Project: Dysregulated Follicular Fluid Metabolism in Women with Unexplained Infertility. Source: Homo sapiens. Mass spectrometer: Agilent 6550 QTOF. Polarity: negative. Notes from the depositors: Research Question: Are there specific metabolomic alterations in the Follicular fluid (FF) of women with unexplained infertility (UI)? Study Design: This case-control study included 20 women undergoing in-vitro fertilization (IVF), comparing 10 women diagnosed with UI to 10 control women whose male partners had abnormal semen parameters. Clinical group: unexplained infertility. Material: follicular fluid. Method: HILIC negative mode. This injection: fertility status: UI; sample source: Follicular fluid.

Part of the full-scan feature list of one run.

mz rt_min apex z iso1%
665.0060 20.80 9.9e2 - -
404.9940 20.80 9.8e2 - -
288.9874 20.84 2.2e3 - -
290.0610 20.84 1.3e3 - -
825.0121 20.84 1.3e3 - -
731.0096 20.84 1.3e3 - -
251.0289 20.84 1.3e3 - -
679.0008 20.84 1.3e3 - -
777.0132 20.84 1.3e3 - -
895.0191 20.84 1.2e3 - -
316.9805 20.84 1.2e3 - -
835.0135 20.84 1.2e3 - -
855.0150 20.84 1.2e3 - -
607.0038 20.84 1.1e3 - -
512.9916 20.84 1.1e3 - -
848.9179 20.84 1.1e3 - -
749.0134 20.84 1.1e3 - -
318.0563 20.84 9.4e2 - -
412.9978 20.84 9.0e2 - -
988.0308 20.84 8.8e2 - -
666.0476 20.88 2.9e3 - -
256.9816 20.88 2.2e3 - -
250.9918 20.88 1.7e3 - -
819.0174 20.88 1.3e3 - -
953.0232 20.88 1.3e3 - -
681.0009 20.88 1.3e3 - -
561.0041 20.88 1.2e3 - -
967.0280 20.88 1.2e3 - -
546.9962 20.88 1.2e3 - -
717.0059 20.88 1.2e3 - -
813.0186 20.88 1.2e3 - -
837.0185 20.88 1.1e3 - -
298.9902 20.88 1.1e3 - -
789.0069 20.88 1.1e3 - -
761.0134 20.88 1.1e3 - -
823.0177 20.88 1.1e3 1 73
557.0055 20.88 1.1e3 - -
542.9973 20.88 1.0e3 - -
312.9899 20.88 1.0e3 - -
586.9999 20.88 9.4e2 - -
916.0194 20.88 8.9e2 - -
982.0292 20.88 8.8e2 - -
354.9930 20.88 8.7e2 - -
345.0237 20.88 8.6e2 - -
852.0218 20.88 8.1e2 - -
238.9909 20.95 2.3e3 - -
148.9493 20.95 2.1e3 - -
881.0167 20.95 1.5e3 - -
903.0182 20.95 1.5e3 - -
807.0076 20.95 1.3e3 - -
913.0161 20.95 1.3e3 - -
282.9952 20.95 1.3e3 - -
927.0212 20.95 1.3e3 - -
975.0242 20.95 1.3e3 1 74
278.9849 20.95 1.2e3 - -
945.0237 20.95 1.2e3 1 71
753.0124 20.95 1.2e3 - -
316.9849 20.95 1.2e3 - -
701.0073 20.95 1.2e3 - -
805.0086 20.95 1.1e3 - -
811.0107 20.95 1.1e3 - -
494.9986 20.95 1.0e3 - -
218.9847 20.95 1.0e3 - -
862.0234 20.95 9.3e2 - -
322.9899 20.95 8.9e2 - -
105.9578 21.00 2.2e3 - -
206.9856 21.00 1.8e3 - -
983.0223 21.00 1.7e3 - -
973.0255 21.00 1.6e3 - -
897.0206 21.00 1.5e3 - -
989.0264 21.00 1.5e3 1 66
889.0193 21.00 1.4e3 - -
979.0278 21.00 1.4e3 1 55
993.0268 21.00 1.4e3 1 62
877.0177 21.00 1.4e3 - -
873.0209 21.00 1.3e3 - -
961.0206 21.00 1.3e3 - -
923.0196 21.00 1.3e3 - -
931.0183 21.00 1.3e3 - -
787.0096 21.00 1.3e3 - -
869.0170 21.00 1.3e3 - -
821.0160 21.00 1.3e3 - -
857.0121 21.00 1.3e3 - -
921.0253 21.00 1.2e3 - -
985.0239 21.00 1.2e3 - -
893.0173 21.00 1.2e3 - -
801.0142 21.00 1.2e3 - -
845.0163 21.00 1.2e3 1 82
290.9851 21.00 1.1e3 - -
655.0015 21.00 1.1e3 - -
544.9954 21.00 1.1e3 - -
627.0040 21.00 1.0e3 - -
510.9972 21.00 1.0e3 - -
930.0228 21.00 9.2e2 - -
443.1661 21.00 9.1e2 - -
552.9996 21.00 8.8e2 - -
966.0249 21.00 8.3e2 - -
304.9806 21.00 8.3e2 - -
905.0161 21.06 1.6e3 - -
161.0065 21.06 1.5e3 - -
955.0228 21.06 1.4e3 - -
985.0361 21.06 1.4e3 - -
939.0234 21.06 1.3e3 - -
957.0220 21.06 1.3e3 - -
856.0227 21.06 1.1e3 - -
184.8283 21.06 1.1e3 - -
918.0267 21.06 9.6e2 - -
638.9991 21.06 9.3e2 - -
698.9028 21.11 3.8e3 - -
648.9058 21.11 2.8e3 - -
221.0809 21.11 1.4e3 - -
295.1737 21.11 1.1e3 - -
325.0082 21.15 1.4e3 - -
700.8989 21.15 1.3e3 - -
532.9193 21.22 2.7e3 - -
366.9358 21.22 1.6e3 - -
562.8653 21.22 1.1e3 - -
386.1447 21.22 1.1e3 - -
794.9442 21.22 1.1e3 - -
560.8667 21.25 2.6e3 - -
744.9447 21.25 1.4e3 - -
241.0448 21.29 3.2e3 - -
348.8633 21.33 1.5e3 - -
480.9701 21.33 1.4e3 - -
242.7859 21.33 9.0e2 - -
479.3501 21.39 2.5e3 - -
493.3648 21.39 1.9e3 - -
430.9719 21.39 1.6e3 - -
561.0032 21.39 1.1e3 - -
809.0218 21.39 1.0e3 - -
330.0864 21.39 9.6e2 - -
528.9995 21.39 9.5e2 - -
180.9866 21.43 3.6e3 - -
529.2979 21.43 2.7e3 - -
244.9841 21.43 1.2e3 - -
451.3197 21.43 1.2e3 - -
350.9893 21.43 1.1e3 - -
861.0229 21.43 1.0e3 - -
557.3274 21.43 1.0e3 - -
496.9971 21.43 9.9e2 - -
722.9991 21.43 9.7e2 - -
564.9929 21.43 9.2e2 - -
444.9855 21.43 9.1e2 - -
940.0329 21.43 9.1e2 - -
665.0102 21.43 8.8e2 - -
685.0017 21.43 8.8e2 - -
394.9925 21.43 8.5e2 - -
948.0319 21.43 7.8e2 - -
469.2775 21.47 3.5e3 - -
513.3032 21.47 1.7e3 - -
228.9877 21.47 1.4e3 - -
208.9806 21.47 1.1e3 - -
905.0246 21.47 1.1e3 - -
264.9870 21.47 1.1e3 - -
805.0220 21.47 1.0e3 - -
795.0116 21.47 9.2e2 - -
711.0111 21.47 9.0e2 - -
560.9941 21.47 8.7e2 - -
908.0291 21.47 8.5e2 - -
485.2728 21.53 4.7e3 - -
130.9904 21.53 3.3e3 - -
230.9832 21.53 2.8e3 - -
280.9815 21.53 2.7e3 - -
196.9815 21.53 2.4e3 - -
192.9862 21.53 2.3e3 - -
162.9979 21.53 1.5e3 - -
168.9866 21.53 1.5e3 - -
218.9851 21.53 1.2e3 - -
953.0309 21.53 1.2e3 - -
409.2610 21.53 1.1e3 - -
811.0193 21.53 1.1e3 - -
466.9994 21.53 1.0e3 - -
286.9911 21.53 1.0e3 - -
841.0204 21.53 9.7e2 - -
240.9873 21.53 9.5e2 - -
428.1221 21.53 9.2e2 - -
368.9864 21.53 9.0e2 - -
254.9853 21.53 8.9e2 - -
683.0139 21.53 8.0e2 - -
420.9925 21.53 7.9e2 - -
489.2713 21.61 3.4e3 1 29
351.1330 21.61 1.6e3 - -
342.1950 21.61 1.5e3 - -
204.9869 21.61 1.5e3 - -
324.9800 21.61 1.3e3 - -
399.1496 21.61 1.3e3 - -
490.9571 21.61 1.2e3 - -
361.0976 21.61 1.0e3 - -
220.9796 21.61 9.6e2 - -
681.0075 21.61 9.5e2 - -
398.1554 21.61 9.1e2 - -
446.9980 21.61 8.9e2 - -
703.0138 21.61 8.5e2 - -
974.0361 21.61 7.0e2 - -
341.0729 21.64 4.7e3 - -
323.1018 21.64 4.6e3 - -
367.1077 21.64 3.4e3 - -
170.9858 21.64 2.3e3 - -
371.0919 21.64 2.3e3 - -
279.1588 21.64 1.8e3 - -
